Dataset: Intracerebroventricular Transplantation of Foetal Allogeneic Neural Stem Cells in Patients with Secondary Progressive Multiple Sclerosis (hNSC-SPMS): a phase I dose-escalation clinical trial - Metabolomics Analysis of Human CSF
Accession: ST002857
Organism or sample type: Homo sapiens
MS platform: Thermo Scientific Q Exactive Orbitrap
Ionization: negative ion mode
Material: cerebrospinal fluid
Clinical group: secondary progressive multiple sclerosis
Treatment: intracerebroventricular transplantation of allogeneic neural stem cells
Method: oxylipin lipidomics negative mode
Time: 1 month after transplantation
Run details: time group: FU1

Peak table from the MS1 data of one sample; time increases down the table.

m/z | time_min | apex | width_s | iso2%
635.4255 | 4.78 | 4.8e4 | 3 | -
649.0888 | 4.78 | 4.7e4 | 2 | 64
331.2125 | 4.78 | 4.5e4 | 2 | -
361.1666 | 4.78 | 2.9e4 | 4 | -
595.1009 | 4.78 | 2.7e4 | 2 | -
627.4957 | 4.78 | 2.5e4 | 3 | -
571.0466 | 4.78 | 2.5e4 | 2 | -
339.2148 | 4.78 | 1.9e4 | 2 | -
376.0422 | 4.78 | 1.9e4 | 2 | -
434.9907 | 4.78 | 2.9e4 | 3 | -
125.0344 | 4.78 | 2.5e4 | 19 | -
585.4488 | 4.78 | 2.2e4 | 4 | -
583.0290 | 4.78 | 2.2e4 | 3 | -
613.1126 | 4.78 | 2.0e4 | 2 | -
512.2367 | 4.79 | 2.2e4 | 18 | -
583.4329 | 4.79 | 1.9e4 | 2 | -
493.1240 | 4.80 | 1.1e5 | 2 | 22
339.2905 | 4.80 | 7.8e4 | 2 | -
443.0624 | 4.80 | 5.4e4 | 2 | -
477.0749 | 4.80 | 5.1e4 | 1 | -
471.0799 | 4.80 | 4.5e4 | 2 | -
315.0389 | 4.80 | 3.3e4 | 2 | -
359.0474 | 4.80 | 3.2e4 | 1 | -
313.0423 | 4.80 | 2.6e5 | 3 | -
671.4166 | 4.80 | 9.6e4 | 3 | -
685.1158 | 4.80 | 8.1e4 | 1 | -
314.0418 | 4.80 | 3.9e4 | 2 | -
417.0710 | 4.80 | 3.6e4 | 1 | -
478.0754 | 4.80 | 3.2e4 | 1 | -
407.0860 | 4.81 | 2.0e5 | 3 | -
387.0606 | 4.81 | 9.7e4 | 3 | -
403.9348 | 4.81 | 5.9e4 | 2 | -
453.0918 | 4.81 | 5.3e4 | 2 | -
613.0761 | 4.81 | 1.7e5 | 3 | -
527.0201 | 4.82 | 1.8e5 | 2 | -
207.0869 | 4.82 | 1.7e5 | 3 | -
221.0485 | 4.82 | 1.7e5 | 3 | -
103.0386 | 4.82 | 1.5e5 | 4 | -
206.9959 | 4.82 | 2.4e5 | 3 | -
614.0757 | 4.82 | 1.2e5 | 3 | -
240.6659 | 4.82 | 8.8e4 | 3 | -
169.0335 | 4.83 | 2.0e5 | 2 | -
137.0263 | 4.83 | 1.6e5 | 3 | -
431.0323 | 4.83 | 1.2e5 | 2 | -
227.0036 | 4.83 | 1.2e5 | 3 | -
133.9846 | 4.83 | 8.6e4 | 3 | -
192.9803 | 4.83 | 8.0e4 | 3 | -
210.0659 | 4.83 | 2.7e5 | 3 | -
226.0068 | 4.83 | 2.1e5 | 2 | -
551.1474 | 4.83 | 2.0e5 | 3 | -
118.9611 | 4.83 | 1.9e5 | 2 | -
357.0136 | 4.83 | 1.7e5 | 6 | -
305.2156 | 4.83 | 1.6e5 | 6 | -
223.6769 | 4.83 | 1.5e5 | 3 | -
243.0352 | 4.83 | 1.4e5 | 3 | -
224.6725 | 4.83 | 1.1e5 | 3 | -
239.6708 | 4.83 | 1.1e5 | 3 | -
433.0117 | 4.83 | 1.1e5 | 4 | -
593.4532 | 4.83 | 9.9e4 | 4 | -
152.9670 | 4.83 | 9.4e4 | 1 | -
553.1269 | 4.84 | 2.5e5 | 2 | -
282.9947 | 4.84 | 1.6e5 | 3 | -
284.0849 | 4.84 | 1.2e5 | 3 | -
147.0291 | 4.84 | 1.0e5 | 3 | -
307.0346 | 4.84 | 9.7e4 | 3 | -
101.9323 | 4.84 | 5.6e4 | 5 | -
271.0128 | 4.84 | 2.2e5 | 2 | -
377.0389 | 4.84 | 2.0e5 | 2 | -
242.0382 | 4.84 | 1.0e5 | 3 | -
565.1634 | 4.84 | 7.5e4 | 3 | -
312.1720 | 4.85 | 9.7e4 | 6 | -
300.0436 | 4.85 | 8.3e4 | 3 | -
243.1964 | 4.86 | 6.1e4 | 2 | -
447.3329 | 4.86 | 1.1e5 | 1 | -
729.1784 | 4.86 | 6.7e4 | 25 | -
615.0733 | 4.86 | 4.8e4 | 2 | -
199.1695 | 4.86 | 4.2e4 | 2 | -
146.9819 | 4.86 | 3.6e4 | 25 | -
182.0815 | 4.86 | 3.0e4 | 7 | -
315.0579 | 4.87 | 1.9e5 | 3 | -
423.0739 | 4.87 | 1.0e5 | 4 | 61
659.0269 | 4.87 | 6.8e4 | 4 | -
195.0144 | 4.87 | 3.5e4 | 2 | -
203.0594 | 4.87 | 3.5e4 | 14 | -
583.0291 | 4.87 | 3.3e4 | 2 | -
659.0815 | 4.87 | 3.1e4 | 2 | -
317.0546 | 4.87 | 3.0e4 | 1 | -
133.0395 | 4.87 | 2.7e4 | 4 | -
242.9428 | 4.87 | 2.6e4 | 5 | -
171.0655 | 4.87 | 2.0e4 | 15 | -
299.2588 | 4.88 | 1.1e5 | 3 | -
505.0518 | 4.88 | 6.6e4 | 6 | -
154.0863 | 4.88 | 5.3e4 | 24 | -
164.8203 | 4.88 | 4.7e4 | 3 | -
178.0977 | 4.88 | 4.5e4 | 14 | -
599.0597 | 4.88 | 3.9e4 | 2 | -
267.1574 | 4.88 | 3.7e4 | 1 | -
379.1559 | 4.88 | 2.9e4 | 14 | -
241.1807 | 4.88 | 2.8e4 | 14 | -
425.0538 | 4.88 | 2.3e4 | 13 | -
135.0551 | 4.88 | 2.0e4 | 8 | -
257.1752 | 4.88 | 6.5e4 | 3 | -
445.3169 | 4.88 | 5.4e4 | 1 | -
437.0792 | 4.88 | 4.1e4 | 5 | -
398.3274 | 4.88 | 3.7e4 | 2 | -
162.0186 | 4.88 | 3.6e4 | 2 | -
199.1333 | 4.88 | 3.4e4 | 24 | -
661.0251 | 4.88 | 2.9e4 | 2 | -
194.0814 | 4.88 | 2.5e4 | 2 | -
508.0309 | 4.88 | 2.3e4 | 4 | -
300.0255 | 4.89 | 1.2e5 | 4 | -
289.1656 | 4.89 | 9.0e4 | 2 | -
249.1492 | 4.89 | 5.6e4 | 2 | -
115.0387 | 4.89 | 5.5e4 | 46 | -
730.1789 | 4.89 | 5.5e4 | 14 | -
107.0237 | 4.89 | 3.1e4 | 2 | -
520.3850 | 4.89 | 2.9e4 | 1 | -
112.0390 | 4.89 | 2.6e4 | 8 | -
512.2369 | 4.89 | 2.1e4 | 24 | -
171.1017 | 4.89 | 5.4e4 | 26 | -
160.8917 | 4.89 | 4.7e4 | 15 | -
465.1113 | 4.89 | 4.2e4 | 10 | -
145.0494 | 4.89 | 3.7e4 | 19 | -
156.8938 | 4.89 | 3.7e4 | 25 | -
146.9223 | 4.89 | 2.5e4 | 24 | -
509.0645 | 4.89 | 2.2e4 | 2 | -
317.0366 | 4.89 | 1.9e4 | 6 | -
483.0405 | 4.90 | 6.0e4 | 2 | 64
143.0702 | 4.90 | 4.0e4 | 26 | -
429.2969 | 4.90 | 3.1e4 | 2 | -
149.1990 | 4.90 | 3.1e4 | 3 | -
128.0340 | 4.90 | 3.1e4 | 24 | -
205.1079 | 4.90 | 2.3e4 | 1 | -
231.9314 | 4.90 | 1.9e4 | 23 | -
103.0386 | 4.90 | 1.1e5 | 25 | -
133.0494 | 4.90 | 3.1e4 | 3 | -
158.8921 | 4.90 | 2.7e4 | 16 | -
255.1962 | 4.90 | 2.7e4 | 23 | -
148.0505 | 4.90 | 2.4e4 | 15 | -
114.9327 | 4.90 | 2.3e4 | 15 | -
147.0651 | 4.90 | 2.2e4 | 6 | -
131.0337 | 4.90 | 2.1e4 | 19 | -
164.9263 | 4.90 | 2.0e4 | 5 | -
185.0812 | 4.90 | 2.0e4 | 24 | -
152.0706 | 4.90 | 2.0e4 | 6 | -
653.3013 | 4.91 | 4.4e4 | 3 | -
597.0808 | 4.92 | 1.3e5 | 3 | 47
594.1230 | 4.92 | 3.5e4 | 15 | -
566.3463 | 4.92 | 5.2e4 | 2 | -
127.0864 | 4.92 | 2.2e4 | 23 | -
275.1502 | 4.93 | 8.5e4 | 2 | -
239.4445 | 4.93 | 6.2e4 | 3 | -
369.3009 | 4.93 | 5.1e4 | 3 | -
467.1235 | 4.93 | 3.9e4 | 4 | -
181.0974 | 4.93 | 2.5e4 | 24 | -
222.6843 | 4.93 | 4.2e4 | 2 | -
238.6778 | 4.93 | 2.8e4 | 3 | -
201.1127 | 4.93 | 2.0e4 | 14 | -
445.3168 | 4.94 | 3.8e4 | 3 | -
463.0954 | 4.95 | 2.8e5 | 3 | 25
301.0056 | 4.95 | 2.0e5 | 3 | -
509.1003 | 4.95 | 1.9e5 | 3 | 27
499.0719 | 4.95 | 1.7e5 | 3 | 58
419.0507 | 4.95 | 1.4e5 | 3 | -
441.0326 | 4.95 | 1.2e5 | 3 | -
343.0526 | 4.95 | 1.0e5 | 3 | -
347.2439 | 4.95 | 9.2e4 | 2 | -
553.1270 | 4.95 | 8.1e4 | 2 | 25
228.9657 | 4.95 | 7.5e4 | 3 | -
480.3088 | 4.95 | 3.5e4 | 2 | -
491.0902 | 4.95 | 2.7e4 | 3 | -
567.1425 | 4.95 | 2.0e4 | 2 | -
645.0657 | 4.95 | 1.5e5 | 2 | 48
635.0363 | 4.95 | 6.2e4 | 2 | 56
509.0081 | 4.95 | 5.4e4 | 3 | 39
271.0130 | 4.95 | 4.4e4 | 3 | -
302.0049 | 4.95 | 3.6e4 | 3 | -
608.3183 | 4.95 | 3.6e4 | 2 | -
418.9583 | 4.95 | 2.5e4 | 2 | -
667.0474 | 4.95 | 2.5e4 | 3 | -
337.2152 | 4.95 | 2.4e4 | 2 | -
530.3021 | 4.95 | 2.4e4 | 2 | -
409.1358 | 4.95 | 2.1e4 | 3 | -
215.0533 | 4.95 | 2.0e4 | 15 | -
689.0918 | 4.95 | 1.9e4 | 2 | -
567.4378 | 4.96 | 2.9e5 | 4 | 8
337.2059 | 4.96 | 1.2e5 | 3 | -
635.4254 | 4.96 | 4.6e4 | 4 | -
583.0286 | 4.96 | 3.7e4 | 3 | -
227.1650 | 4.96 | 2.6e4 | 23 | -
584.0290 | 4.96 | 2.3e4 | 3 | -
585.4485 | 4.96 | 2.3e4 | 4 | -
341.2697 | 4.96 | 2.2e4 | 3 | -
133.0494 | 4.97 | 3.0e4 | 2 | -
627.4956 | 4.97 | 2.4e4 | 4 | -
647.1077 | 4.97 | 2.3e4 | 2 | 94
269.2122 | 4.97 | 1.3e5 | 7 | -
261.1344 | 4.97 | 9.5e4 | 3 | -
157.1223 | 4.97 | 2.3e4 | 2 | -
597.0808 | 5.00 | 1.5e5 | 3 | 28
425.0709 | 5.00 | 4.7e4 | 2 | -
643.0862 | 5.00 | 4.3e4 | 3 | 28
472.3280 | 5.00 | 3.3e4 | 3 | -
204.9399 | 5.00 | 2.2e4 | 23 | -
309.0837 | 5.00 | 1.9e4 | 2 | -
499.0721 | 5.01 | 2.0e5 | 2 | 44
441.0326 | 5.01 | 1.8e5 | 2 | 24
407.1873 | 5.01 | 1.1e5 | 7 | -
423.0740 | 5.01 | 9.4e4 | 3 | -
593.4537 | 5.01 | 6.7e4 | 4 | -
303.0023 | 5.01 | 4.1e4 | 3 | -
727.4435 | 5.01 | 3.2e4 | 2 | -
141.0658 | 5.01 | 3.0e4 | 24 | -
391.0924 | 5.01 | 2.1e4 | 2 | -
397.1586 | 5.01 | 2.1e4 | 6 | -
132.0555 | 5.01 | 2.0e4 | 22 | -
526.0908 | 5.01 | 1.9e4 | 2 | -
419.0508 | 5.02 | 2.5e5 | 3 | 16
463.0955 | 5.02 | 2.3e5 | 3 | 24
343.0526 | 5.02 | 1.8e5 | 3 | 14
228.9658 | 5.02 | 1.3e5 | 2 | -
553.1271 | 5.02 | 7.1e4 | 2 | -
271.0131 | 5.02 | 6.9e4 | 3 | -
302.0047 | 5.02 | 5.4e4 | 3 | -
377.0378 | 5.02 | 4.9e4 | 2 | -
347.0113 | 5.02 | 4.0e4 | 3 | -
229.9651 | 5.02 | 2.0e4 | 2 | -
544.3856 | 5.02 | 9.4e4 | 3 | -
347.2440 | 5.03 | 1.2e5 | 2 | -
224.0321 | 5.03 | 8.9e4 | 6 | -
283.2643 | 5.03 | 7.8e4 | 4 | -
299.2017 | 5.03 | 6.1e4 | 2 | -
227.2012 | 5.03 | 5.6e4 | 3 | -
323.2204 | 5.03 | 3.9e4 | 3 | -
247.1185 | 5.03 | 3.6e4 | 2 | -
337.2151 | 5.03 | 3.3e4 | 2 | -
216.1236 | 5.03 | 2.9e4 | 24 | -
451.0594 | 5.03 | 2.5e4 | 3 | -
165.0659 | 5.03 | 2.0e4 | 20 | -
115.9194 | 5.04 | 2.3e5 | 14 | -
226.0064 | 5.04 | 1.6e5 | 3 | -
227.0039 | 5.04 | 9.5e4 | 6 | -
653.4062 | 5.04 | 7.0e4 | 2 | -
248.9601 | 5.04 | 6.4e4 | 15 | -
463.2339 | 5.04 | 5.6e4 | 26 | -
307.1950 | 5.04 | 5.5e4 | 4 | -
375.0248 | 5.04 | 5.4e4 | 15 | -
634.3337 | 5.04 | 3.2e4 | 3 | -
116.9195 | 5.04 | 3.1e4 | 12 | -
446.1608 | 5.04 | 2.8e4 | 3 | -
291.0160 | 5.04 | 2.5e4 | 2 | -
256.2361 | 5.04 | 2.5e4 | 10 | -
506.3247 | 5.04 | 2.3e4 | 2 | -
129.9745 | 5.04 | 2.0e4 | 23 | -
208.9756 | 5.04 | 2.0e4 | 9 | -
165.0183 | 5.04 | 1.9e4 | 14 | -
647.1096 | 5.04 | 1.8e5 | 2 | 75
509.1003 | 5.04 | 8.8e4 | 4 | -
381.2317 | 5.04 | 8.2e4 | 2 | -
613.0752 | 5.04 | 7.2e4 | 2 | 33
307.0472 | 5.04 | 4.9e4 | 3 | -
155.0815 | 5.04 | 3.2e4 | 25 | -
674.1285 | 5.04 | 2.8e4 | 2 | -
429.2856 | 5.04 | 2.6e4 | 5 | -
159.0084 | 5.04 | 2.4e4 | 4 | -
233.0280 | 5.04 | 2.4e4 | 3 | -
569.0675 | 5.05 | 1.1e5 | 3 | 29
432.0326 | 5.05 | 2.1e4 | 4 | -
523.0620 | 5.06 | 2.1e5 | 3 | 29
559.0385 | 5.06 | 3.3e4 | 3 | 62
342.2650 | 5.06 | 2.8e4 | 2 | -
305.2157 | 5.07 | 1.3e5 | 4 | -
425.2579 | 5.07 | 3.3e4 | 2 | -
222.6792 | 5.07 | 2.2e4 | 5 | -
483.0408 | 5.08 | 1.1e5 | 3 | 56
537.0956 | 5.08 | 4.4e4 | 4 | -
502.3753 | 5.08 | 3.5e4 | 3 | -
699.0765 | 5.10 | 1.1e5 | 4 | -
531.3175 | 5.10 | 6.2e4 | 3 | -
539.0121 | 5.10 | 4.8e4 | 3 | -
702.0744 | 5.10 | 2.2e4 | 4 | -
734.0654 | 5.10 | 2.0e4 | 3 | -
671.1000 | 5.11 | 1.5e5 | 3 | 43
465.0560 | 5.11 | 1.2e5 | 3 | 57
274.9717 | 5.11 | 1.1e5 | 3 | -
305.9635 | 5.11 | 8.4e4 | 3 | -
393.0167 | 5.11 | 5.9e4 | 3 | -
306.9609 | 5.11 | 5.8e4 | 3 | -
561.0571 | 5.11 | 5.0e4 | 3 | -
564.3443 | 5.11 | 4.0e4 | 3 | -
533.0051 | 5.11 | 3.1e4 | 3 | -
615.1099 | 5.11 | 2.4e4 | 3 | -
234.9212 | 5.11 | 2.4e4 | 2 | -
629.1255 | 5.11 | 2.3e5 | 4 | 36
539.0933 | 5.11 | 1.8e5 | 3 | 31
232.9243 | 5.11 | 1.7e5 | 3 | -
731.0669 | 5.11 | 7.7e4 | 3 | 55
653.0865 | 5.11 | 7.2e4 | 4 | 39
589.0701 | 5.11 | 4.5e4 | 3 | -
527.0208 | 5.11 | 4.5e4 | 3 | -
233.9240 | 5.11 | 3.2e4 | 3 | -
317.0187 | 5.11 | 2.6e4 | 3 | -
490.9982 | 5.11 | 2.4e4 | 3 | -
607.0000 | 5.11 | 2.3e4 | 3 | -
643.0582 | 5.11 | 2.3e4 | 3 | -
471.0249 | 5.11 | 2.2e4 | 3 | -
700.9829 | 5.11 | 1.9e4 | 2 | -
416.9799 | 5.11 | 1.9e4 | 3 | -
509.0108 | 5.12 | 2.7e5 | 3 | 30
453.0364 | 5.12 | 2.4e5 | 3 | -
347.0111 | 5.12 | 1.8e5 | 3 | 16
585.0187 | 5.12 | 1.6e5 | 3 | 19
645.0661 | 5.12 | 1.4e5 | 3 | 45
350.9697 | 5.12 | 1.2e5 | 3 | 17
602.0891 | 5.12 | 1.2e5 | 3 | 40
667.0482 | 5.12 | 1.1e5 | 3 | 36
418.9588 | 5.12 | 1.1e5 | 3 | 22
491.0903 | 5.12 | 9.4e4 | 3 | -
643.1409 | 5.12 | 6.4e4 | 4 | 32
725.3229 | 5.12 | 6.0e4 | 2 | -
701.0751 | 5.12 | 4.6e4 | 4 | -
627.1089 | 5.12 | 4.2e4 | 3 | -
581.0469 | 5.12 | 3.8e4 | 3 | -
641.0160 | 5.12 | 2.7e4 | 3 | -
389.0582 | 5.12 | 2.7e4 | 3 | -
638.1255 | 5.12 | 2.5e4 | 4 | -
639.1269 | 5.12 | 2.2e4 | 5 | 59
635.0372 | 5.12 | 1.5e5 | 3 | 65
315.0580 | 5.12 | 1.3e5 | 3 | -
659.0274 | 5.12 | 9.8e4 | 4 | 47
701.4273 | 5.12 | 9.7e4 | 2 | -
647.1093 | 5.12 | 9.5e4 | 3 | 69
507.0020 | 5.12 | 9.2e4 | 3 | -
240.0635 | 5.12 | 8.3e4 | 3 | -
691.3982 | 5.12 | 3.7e4 | 3 | -
698.2868 | 5.12 | 3.7e4 | 2 | -
582.0492 | 5.12 | 3.5e4 | 3 | -
576.9975 | 5.12 | 3.1e4 | 3 | -
316.0571 | 5.12 | 3.0e4 | 3 | -
611.1331 | 5.12 | 2.9e4 | 2 | -
713.0529 | 5.12 | 2.9e4 | 3 | -
525.0417 | 5.12 | 2.5e4 | 5 | -
642.0174 | 5.12 | 2.3e4 | 3 | -
662.0562 | 5.12 | 2.0e4 | 1 | -
623.1259 | 5.13 | 6.8e4 | 4 | 22
689.0913 | 5.13 | 2.6e4 | 3 | -
701.1655 | 5.13 | 2.3e4 | 3 | -
257.2121 | 5.14 | 2.1e4 | 3 | -
333.1381 | 5.15 | 8.3e4 | 2 | -
369.1410 | 5.15 | 7.3e4 | 3 | -
605.2383 | 5.15 | 2.9e4 | 3 | -
415.1468 | 5.15 | 2.5e4 | 3 | -
583.2564 | 5.16 | 2.0e5 | 3 | 7
613.0755 | 5.17 | 4.9e4 | 3 | 37
553.0364 | 5.17 | 2.4e4 | 4 | -
477.3698 | 5.19 | 2.4e4 | 3 | -
597.0811 | 5.20 | 1.8e5 | 3 | 38
271.2280 | 5.20 | 8.3e4 | 3 | -
643.0864 | 5.20 | 6.1e4 | 3 | 38
559.0388 | 5.20 | 5.2e4 | 2 | 59
433.0110 | 5.20 | 3.8e4 | 3 | -
299.2591 | 5.20 | 3.7e4 | 3 | -
569.0673 | 5.20 | 3.6e4 | 2 | -
633.0577 | 5.20 | 2.5e4 | 3 | 63
451.0226 | 5.21 | 2.2e4 | 2 | -
723.1079 | 5.22 | 2.7e4 | 2 | 74
733.1373 | 5.23 | 1.1e5 | 3 | 48
531.3174 | 5.23 | 4.7e4 | 3 | -
387.0610 | 5.24 | 2.6e5 | 3 | 14
351.2213 | 5.24 | 2.2e4 | 3 | -
300.0256 | 5.25 | 2.0e5 | 5 | -
363.2214 | 5.25 | 1.4e5 | 3 | -
341.0734 | 5.25 | 1.9e4 | 2 | -
105.0444 | 5.25 | 2.0e4 | 23 | -
574.0908 | 5.26 | 2.2e4 | 2 | -
475.3642 | 5.27 | 3.7e4 | 2 | -
165.2604 | 5.28 | 2.6e5 | 3 | -
223.6768 | 5.28 | 2.3e5 | 3 | -
133.0678 | 5.28 | 1.6e5 | 2 | -
297.5799 | 5.28 | 1.5e5 | 3 | -
627.1657 | 5.28 | 1.4e5 | 4 | -
359.0108 | 5.28 | 1.3e5 | 2 | -
313.4967 | 5.28 | 1.1e5 | 2 | -
599.0595 | 5.28 | 8.7e4 | 2 | -
312.5078 | 5.29 | 2.5e5 | 2 | -
626.1678 | 5.29 | 2.0e5 | 3 | -
167.0191 | 5.29 | 1.5e5 | 3 | -
159.9746 | 5.29 | 1.3e5 | 3 | -
582.6009 | 5.29 | 1.1e5 | 2 | -
301.0056 | 5.29 | 1.1e5 | 4 | -
164.8211 | 5.29 | 9.4e4 | 2 | -
579.6753 | 5.29 | 8.5e4 | 2 | -
239.6708 | 5.29 | 2.9e5 | 3 | -
224.6723 | 5.29 | 2.4e5 | 3 | -
136.0466 | 5.29 | 2.3e5 | 3 | -
240.6652 | 5.29 | 2.2e5 | 2 | -
221.0485 | 5.29 | 2.2e5 | 2 | -
358.0136 | 5.29 | 2.1e5 | 3 | -
150.9877 | 5.29 | 1.7e5 | 2 | -
117.0544 | 5.29 | 1.5e5 | 42 | -
